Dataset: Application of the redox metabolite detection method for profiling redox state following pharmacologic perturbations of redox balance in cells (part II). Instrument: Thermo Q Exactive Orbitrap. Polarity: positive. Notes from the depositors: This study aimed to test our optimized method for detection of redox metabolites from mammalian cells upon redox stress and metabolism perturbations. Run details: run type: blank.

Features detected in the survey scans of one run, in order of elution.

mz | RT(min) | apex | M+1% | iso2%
260.997 | 17.95 | 3.3e4 | - | -
200.173 | 17.95 | 3.2e4 | - | -
203.007 | 17.95 | 2.7e4 | - | -
180.987 | 17.99 | 3.5e4 | - | -
358.893 | 17.99 | 3.1e4 | - | -
206.067 | 17.99 | 2.7e4 | - | -
306.263 | 17.99 | 2.5e4 | - | -
220.182 | 17.99 | 2.5e4 | - | -
139.018 | 18.03 | 4.4e4 | - | -
171.101 | 18.03 | 3.7e4 | - | -
348.935 | 18.03 | 3.5e4 | - | -
155.070 | 18.03 | 3.4e4 | - | -
212.164 | 18.03 | 3.4e4 | - | -
170.118 | 18.03 | 3.1e4 | - | -
175.981 | 18.03 | 2.8e4 | - | -
183.138 | 18.06 | 4.8e4 | - | -
135.080 | 18.06 | 4.3e4 | - | -
291.640 | 18.06 | 3.9e4 | - | -
232.169 | 18.06 | 3.9e4 | - | -
211.096 | 18.06 | 3.6e4 | - | -
464.143 | 18.06 | 3.5e4 | - | -
137.096 | 18.06 | 3.3e4 | - | -
190.050 | 18.06 | 3.0e4 | - | -
186.944 | 18.06 | 2.8e4 | - | -
198.124 | 18.10 | 5.1e4 | - | -
225.196 | 18.10 | 4.7e4 | - | -
284.196 | 18.10 | 2.9e4 | - | -
760.218 | 18.14 | 4.0e4 | - | -
250.051 | 18.14 | 3.7e4 | - | -
279.180 | 18.14 | 3.4e4 | - | -
211.133 | 18.14 | 2.6e4 | - | -
209.190 | 18.14 | 2.5e4 | - | -
432.280 | 18.17 | 4.7e4 | - | -
200.201 | 18.17 | 4.3e4 | - | -
158.081 | 18.17 | 3.3e4 | - | -
258.922 | 18.17 | 3.1e4 | - | -
193.134 | 18.17 | 2.7e4 | - | -
403.232 | 18.17 | 2.3e4 | - | -
139.017 | 18.21 | 4.9e4 | - | -
206.089 | 18.21 | 4.7e4 | - | -
